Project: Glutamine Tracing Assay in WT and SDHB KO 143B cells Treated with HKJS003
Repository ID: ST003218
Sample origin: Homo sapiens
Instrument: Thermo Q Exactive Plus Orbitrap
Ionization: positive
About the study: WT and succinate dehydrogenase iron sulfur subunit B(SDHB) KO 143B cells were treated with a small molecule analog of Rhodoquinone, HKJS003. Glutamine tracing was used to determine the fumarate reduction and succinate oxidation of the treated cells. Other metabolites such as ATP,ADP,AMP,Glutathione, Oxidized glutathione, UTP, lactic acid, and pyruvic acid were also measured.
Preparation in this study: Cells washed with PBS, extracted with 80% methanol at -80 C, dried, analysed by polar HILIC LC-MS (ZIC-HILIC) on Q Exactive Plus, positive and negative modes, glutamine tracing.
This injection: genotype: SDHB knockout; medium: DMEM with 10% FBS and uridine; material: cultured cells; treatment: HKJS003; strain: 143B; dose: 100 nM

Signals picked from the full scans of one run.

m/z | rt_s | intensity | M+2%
74.097 | 451 | 1.2e7 | -
74.097 | 457 | 1.2e7 | -
711.070 | 458 | 1.4e6 | -
446.054 | 458 | 8.3e5 | -
340.047 | 458 | 7.3e5 | -
336.053 | 458 | 4.9e5 | -
285.047 | 458 | 4.3e5 | -
713.067 | 460 | 1.7e6 | 84
338.050 | 460 | 1.0e6 | -
709.073 | 460 | 8.3e5 | -
717.061 | 460 | 8.1e5 | 46
444.057 | 460 | 8.0e5 | -
499.057 | 460 | 7.4e5 | -
497.060 | 460 | 5.9e5 | -
501.054 | 460 | 5.9e5 | -
448.051 | 460 | 5.4e5 | -
177.044 | 460 | 4.3e5 | -
282.118 | 463 | 9.2e5 | -
212.095 | 464 | 1.4e7 | 5
72.081 | 464 | 1.2e6 | -
74.061 | 465 | 4.5e6 | -
289.157 | 465 | 9.8e5 | -
164.029 | 467 | 1.3e6 | -
263.074 | 467 | 4.7e5 | -
139.123 | 468 | 2.5e6 | -
110.072 | 468 | 6.5e5 | -
250.051 | 470 | 7.9e5 | 8
104.071 | 470 | 6.6e5 | -
132.066 | 470 | 4.9e5 | -
120.066 | 471 | 4.4e7 | 1
203.053 | 471 | 1.6e6 | -
194.102 | 471 | 5.9e5 | -
102.055 | 473 | 9.0e6 | -
234.077 | 473 | 4.1e6 | 5
391.102 | 473 | 1.2e6 | -
251.124 | 473 | 9.4e5 | -
335.095 | 473 | 7.7e5 | -
258.133 | 473 | 6.3e5 | -
86.097 | 473 | 5.1e5 | -
97.077 | 473 | 4.7e5 | -
176.092 | 473 | 4.5e5 | -
74.061 | 474 | 8.0e6 | -
88.076 | 474 | 3.5e6 | -
110.072 | 475 | 4.2e6 | -
111.092 | 475 | 8.7e5 | -
178.059 | 477 | 5.4e5 | -
468.141 | 477 | 4.5e5 | -
280.092 | 478 | 3.8e7 | 1
491.180 | 478 | 6.2e5 | -
269.095 | 478 | 5.6e5 | -
296.066 | 480 | 5.7e6 | 7
132.066 | 480 | 4.4e6 | -
221.019 | 480 | 8.7e5 | -
113.108 | 481 | 3.6e6 | -
86.097 | 481 | 7.1e5 | -
86.061 | 481 | 5.0e5 | -
132.077 | 483 | 2.8e8 | -
537.195 | 483 | 1.5e7 | 4
526.198 | 483 | 5.2e6 | -
88.076 | 483 | 3.6e6 | -
794.298 | 483 | 2.2e6 | -
114.067 | 483 | 1.9e6 | -
336.087 | 483 | 1.5e6 | -
654.749 | 483 | 1.3e6 | -
553.169 | 483 | 1.1e6 | -
115.123 | 483 | 9.4e5 | -
96.081 | 483 | 6.3e5 | -
167.154 | 483 | 5.1e5 | -
258.110 | 484 | 3.8e8 | 1
133.080 | 484 | 1.2e7 | -
90.055 | 484 | 8.6e6 | -
133.074 | 484 | 3.4e6 | -
139.123 | 484 | 2.8e6 | -
362.084 | 484 | 2.4e6 | -
389.180 | 484 | 2.3e6 | -
284.106 | 484 | 2.3e6 | -
184.073 | 484 | 1.9e6 | -
91.052 | 484 | 1.5e6 | -
262.103 | 484 | 1.5e6 | -
397.646 | 484 | 9.3e5 | -
125.000 | 484 | 8.5e5 | -
665.746 | 484 | 7.4e5 | -
126.022 | 484 | 6.5e5 | -
283.110 | 484 | 6.0e5 | -
537.697 | 484 | 5.8e5 | -
361.087 | 484 | 5.0e5 | -
463.181 | 484 | 4.5e5 | -
515.213 | 485 | 2.1e7 | 4
104.107 | 485 | 7.5e6 | -
72.081 | 485 | 1.6e6 | -
259.108 | 485 | 1.3e6 | -
129.066 | 487 | 2.2e6 | -
147.076 | 487 | 2.0e6 | -
446.159 | 487 | 1.2e6 | -
523.199 | 487 | 5.4e5 | -
114.092 | 488 | 7.9e5 | -
184.181 | 488 | 6.3e5 | -
89.055 | 490 | 3.6e7 | -
130.050 | 490 | 9.5e6 | -
136.077 | 490 | 1.3e6 | -
405.209 | 490 | 5.6e5 | -
156.091 | 491 | 2.5e6 | -
316.140 | 491 | 1.6e6 | -
74.097 | 492 | 1.9e7 | -
107.079 | 492 | 8.4e6 | -
132.102 | 492 | 1.1e6 | -
229.118 | 492 | 7.4e5 | -
89.052 | 492 | 6.5e5 | -
348.070 | 492 | 5.6e5 | -
338.122 | 492 | 4.7e5 | -
135.067 | 494 | 2.7e6 | -
136.042 | 494 | 4.1e5 | -
89.055 | 495 | 1.1e8 | -
154.082 | 495 | 3.8e6 | -
170.058 | 495 | 3.4e6 | -
136.059 | 495 | 3.2e6 | -
154.077 | 495 | 8.8e5 | -
136.055 | 495 | 7.8e5 | -
136.078 | 495 | 7.3e5 | -
154.114 | 495 | 6.8e5 | -
136.115 | 495 | 6.3e5 | -
136.086 | 495 | 6.3e5 | -
154.148 | 495 | 6.0e5 | -
177.090 | 497 | 3.1e7 | -
135.061 | 497 | 2.1e7 | -
147.076 | 497 | 1.7e7 | -
130.050 | 497 | 1.6e7 | -
107.079 | 497 | 1.1e7 | -
126.022 | 497 | 9.5e6 | 4
153.090 | 497 | 8.0e6 | 9
88.052 | 497 | 4.4e6 | -
84.045 | 497 | 3.3e6 | -
152.081 | 497 | 1.8e6 | -
176.087 | 497 | 1.2e6 | -
83.060 | 497 | 1.1e6 | -
171.077 | 497 | 1.0e6 | -
148.074 | 497 | 5.4e5 | -
154.087 | 498 | 6.0e8 | 1
136.064 | 498 | 5.0e8 | 1
89.055 | 498 | 1.2e8 | -
153.084 | 498 | 2.4e7 | -
107.066 | 498 | 2.5e6 | -
134.057 | 498 | 1.7e6 | -
110.027 | 498 | 1.1e6 | -
180.103 | 498 | 7.9e5 | -
88.058 | 498 | 7.3e5 | -
82.052 | 498 | 5.9e5 | -
106.075 | 498 | 4.3e5 | -
664.116 | 500 | 5.1e6 | 9
182.165 | 500 | 6.4e5 | -
101.071 | 500 | 4.8e5 | -
154.082 | 501 | 3.1e6 | -
136.059 | 501 | 2.7e6 | -
123.056 | 501 | 2.0e6 | -
146.092 | 501 | 1.6e6 | -
307.167 | 501 | 6.9e5 | -
89.059 | 501 | 6.4e5 | -
154.108 | 501 | 6.2e5 | -
136.080 | 501 | 6.1e5 | -
75.058 | 502 | 6.0e5 | -
146.165 | 504 | 1.8e6 | -
158.046 | 505 | 5.8e5 | -
74.097 | 507 | 1.9e7 | -
176.069 | 507 | 8.6e6 | -
158.059 | 507 | 1.1e6 | -
100.113 | 507 | 8.0e5 | -
234.077 | 507 | 7.6e5 | -
192.043 | 507 | 7.0e5 | -
250.051 | 507 | 4.3e5 | -
196.085 | 507 | 4.2e5 | -
113.108 | 508 | 3.3e6 | -
198.051 | 508 | 8.0e5 | -
195.088 | 508 | 7.4e5 | -
190.071 | 508 | 4.6e5 | -
111.092 | 509 | 9.4e5 | -
90.055 | 512 | 3.8e6 | -
74.097 | 514 | 1.9e7 | -
88.076 | 514 | 3.5e6 | -
88.058 | 514 | 2.0e6 | -
114.092 | 514 | 8.2e5 | -
361.183 | 514 | 7.8e5 | 29
72.081 | 515 | 1.6e6 | -
131.047 | 515 | 7.0e5 | -
83.061 | 515 | 6.9e5 | -
153.071 | 515 | 6.1e5 | -
95.061 | 515 | 4.5e5 | -
110.072 | 517 | 4.5e6 | -
330.073 | 517 | 3.4e6 | -
227.114 | 517 | 1.3e6 | -
313.108 | 518 | 2.5e7 | -
308.091 | 518 | 1.9e7 | 4
314.105 | 518 | 1.5e7 | 4
335.090 | 518 | 4.4e6 | -
106.050 | 518 | 1.6e6 | -
315.102 | 518 | 1.3e6 | -
179.049 | 518 | 1.1e6 | -
311.102 | 518 | 1.0e6 | -
351.064 | 518 | 9.4e5 | -
104.071 | 518 | 9.3e5 | -
312.105 | 518 | 9.1e5 | -
159.076 | 518 | 7.5e5 | -
346.047 | 518 | 7.4e5 | -
331.069 | 518 | 6.2e5 | -
352.061 | 518 | 5.7e5 | -
156.077 | 519 | 1.9e7 | 1
309.088 | 519 | 3.8e6 | -
113.108 | 519 | 3.1e6 | -
336.087 | 519 | 2.6e6 | -
150.061 | 519 | 7.0e5 | -
106.069 | 522 | 6.7e6 | -
176.093 | 522 | 2.3e6 | -
134.057 | 522 | 1.1e6 | -
104.062 | 522 | 4.1e5 | -
153.077 | 524 | 1.1e8 | 1
154.074 | 524 | 6.8e7 | -
135.067 | 524 | 3.6e7 | 1
88.058 | 524 | 2.3e7 | -
148.061 | 524 | 2.2e7 | 8
149.058 | 524 | 1.4e7 | 8
130.050 | 524 | 7.5e6 | 9
151.071 | 524 | 5.7e6 | -
152.074 | 524 | 5.0e6 | -
107.066 | 524 | 4.4e6 | -
131.047 | 524 | 4.3e6 | 8
152.068 | 524 | 3.0e6 | -
216.063 | 524 | 2.6e6 | -
85.042 | 524 | 2.4e6 | -
133.060 | 524 | 1.8e6 | -
134.063 | 524 | 1.7e6 | -
102.055 | 524 | 1.4e6 | -
86.052 | 524 | 1.3e6 | -
87.049 | 524 | 8.9e5 | -
238.045 | 524 | 8.9e5 | -
103.052 | 524 | 8.6e5 | -
400.142 | 524 | 8.4e5 | -
87.055 | 524 | 7.2e5 | -
89.042 | 524 | 6.4e5 | -
136.051 | 524 | 5.5e5 | -
171.077 | 524 | 4.8e5 | -
118.061 | 524 | 4.8e5 | -
159.077 | 525 | 9.8e6 | -
399.145 | 525 | 7.0e6 | 14
84.045 | 525 | 4.0e6 | 4
198.085 | 525 | 1.1e6 | -
402.135 | 525 | 8.9e5 | -
246.156 | 525 | 5.2e5 | -
518.156 | 525 | 5.1e5 | -
250.093 | 525 | 4.7e5 | -
176.103 | 527 | 1.1e7 | -
262.051 | 527 | 6.2e6 | -
72.081 | 527 | 1.3e6 | -
222.029 | 527 | 1.0e6 | -
100.113 | 527 | 7.3e5 | -
74.097 | 528 | 2.1e7 | -
206.055 | 528 | 5.4e6 | -
113.071 | 528 | 8.9e5 | -
89.056 | 529 | 6.2e6 | -
184.064 | 529 | 1.9e6 | -
395.161 | 531 | 9.8e5 | -
98.985 | 531 | 6.6e5 | -
582.211 | 531 | 4.6e5 | -
184.074 | 532 | 4.2e8 | 1
367.139 | 532 | 9.6e7 | 2
427.106 | 532 | 3.0e6 | -
185.071 | 532 | 1.6e6 | -
104.107 | 532 | 1.4e6 | -
162.076 | 532 | 9.3e5 | -
572.188 | 532 | 8.9e5 | -
550.206 | 534 | 4.7e6 | 4
389.122 | 534 | 2.7e6 | -
86.097 | 534 | 1.8e6 | -
125.000 | 534 | 1.6e6 | -
74.061 | 534 | 5.1e5 | -
184.067 | 535 | 2.6e6 | -
184.058 | 535 | 7.4e5 | -
184.087 | 535 | 6.2e5 | -
72.081 | 536 | 1.5e6 | -
184.100 | 536 | 5.4e5 | -
114.092 | 538 | 8.3e5 | -
74.097 | 539 | 2.2e7 | -
123.041 | 541 | 7.2e5 | -
96.081 | 542 | 4.8e5 | -
428.037 | 544 | 6.1e5 | 13
74.097 | 546 | 2.4e7 | -
113.108 | 546 | 3.0e6 | -
139.123 | 546 | 2.2e6 | -
72.081 | 546 | 1.3e6 | -
395.109 | 546 | 9.3e5 | -
89.055 | 546 | 8.4e5 | -
83.061 | 546 | 5.3e5 | -
155.129 | 546 | 4.6e5 | -
212.043 | 548 | 9.8e6 | 1
88.076 | 548 | 3.9e6 | -
608.089 | 549 | 2.4e6 | 17
138.055 | 549 | 9.5e5 | -
405.010 | 549 | 5.5e5 | -
74.097 | 551 | 2.2e7 | -
204.087 | 551 | 2.1e6 | 5
205.084 | 551 | 9.3e5 | -
114.092 | 551 | 7.2e5 | -
611.093 | 551 | 6.5e5 | -
187.073 | 551 | 4.4e5 | -
114.067 | 552 | 9.7e5 | -
111.092 | 554 | 8.5e5 | -
132.102 | 557 | 8.7e5 | -
111.092 | 559 | 8.1e5 | -
156.077 | 561 | 4.7e6 | 1
72.081 | 561 | 1.2e6 | -
139.123 | 562 | 1.8e6 | -
282.156 | 562 | 1.8e6 | -
110.072 | 562 | 1.1e6 | -
83.061 | 562 | 4.7e5 | -
277.140 | 564 | 3.5e6 | 2
299.122 | 564 | 8.2e5 | -
304.138 | 564 | 5.4e5 | -
146.165 | 565 | 1.5e6 | -
234.077 | 565 | 4.5e5 | -
262.151 | 565 | 4.3e5 | 10
232.141 | 567 | 8.6e5 | 15
83.061 | 568 | 4.8e5 | -
132.102 | 573 | 8.4e5 | -
74.097 | 575 | 2.2e7 | -
335.074 | 577 | 4.7e5 | -
104.107 | 578 | 5.8e6 | -
223.075 | 580 | 5.1e6 | 4
90.092 | 580 | 7.0e5 | -
114.092 | 581 | 7.1e5 | -
136.064 | 583 | 1.4e6 | -
74.061 | 583 | 4.3e5 | -
144.982 | 583 | 4.1e5 | -
111.092 | 584 | 8.4e5 | -
74.097 | 585 | 2.0e7 | -
315.130 | 587 | 7.6e5 | -
316.127 | 588 | 5.0e5 | -
104.107 | 591 | 7.2e6 | -
74.097 | 596 | 2.0e7 | -
508.004 | 597 | 3.0e6 | 14
114.092 | 597 | 5.7e5 | -
510.994 | 597 | 4.9e5 | -
186.016 | 597 | 4.3e5 | -
584.089 | 599 | 1.0e6 | 5
74.097 | 600 | 2.0e7 | -
104.107 | 600 | 1.2e7 | -
405.010 | 600 | 2.0e6 | 4
422.036 | 600 | 7.9e5 | -
88.076 | 601 | 3.8e6 | -
132.102 | 604 | 8.0e5 | -
74.097 | 606 | 2.0e7 | -
74.097 | 613 | 2.1e7 | -
139.123 | 613 | 1.5e6 | -
127.039 | 613 | 5.9e5 | -
283.019 | 614 | 1.0e6 | -
350.156 | 614 | 9.5e5 | -
225.016 | 614 | 4.7e5 | -
306.095 | 614 | 4.7e5 | -
265.112 | 616 | 2.1e6 | 4
305.098 | 616 | 9.6e5 | 7
111.092 | 617 | 7.5e5 | -
122.072 | 617 | 6.8e5 | -
132.102 | 623 | 6.6e5 | -
397.165 | 623 | 4.2e5 | 10
203.151 | 630 | 1.3e6 | -
88.076 | 632 | 3.9e6 | -
72.081 | 633 | 1.0e6 | -
111.092 | 633 | 7.8e5 | -
142.948 | 633 | 5.0e5 | -
74.097 | 635 | 2.2e7 | -
115.123 | 635 | 7.5e5 | -
123.041 | 635 | 6.7e5 | -
242.642 | 635 | 5.6e5 | -
111.092 | 644 | 7.9e5 | -
72.081 | 646 | 1.0e6 | -
618.177 | 646 | 8.9e5 | -
624.191 | 646 | 6.9e5 | 17
100.113 | 646 | 6.9e5 | -
132.102 | 646 | 6.8e5 | -
619.174 | 648 | 7.8e5 | 12
623.193 | 648 | 5.7e5 | -
139.123 | 649 | 1.4e6 | -
88.076 | 654 | 4.0e6 | -
502.003 | 657 | 7.2e5 | -
484.976 | 658 | 1.1e6 | 3
74.097 | 660 | 1.9e7 | -
111.092 | 668 | 7.4e5 | -
96.081 | 670 | 4.3e5 | -
100.113 | 671 | 5.2e5 | -
111.092 | 673 | 6.9e5 | -
133.097 | 674 | 1.1e6 | -
88.076 | 676 | 3.9e6 | -
72.081 | 676 | 1.0e6 | -
114.092 | 676 | 6.1e5 | -
74.097 | 677 | 1.9e7 | -
189.160 | 677 | 1.4e6 | -
111.092 | 677 | 7.6e5 | -
111.092 | 681 | 7.6e5 | -
116.071 | 683 | 2.5e6 | -
133.097 | 683 | 2.3e6 | -
115.087 | 683 | 6.6e5 | -
123.041 | 684 | 7.3e5 | -
74.097 | 686 | 2.0e7 | -
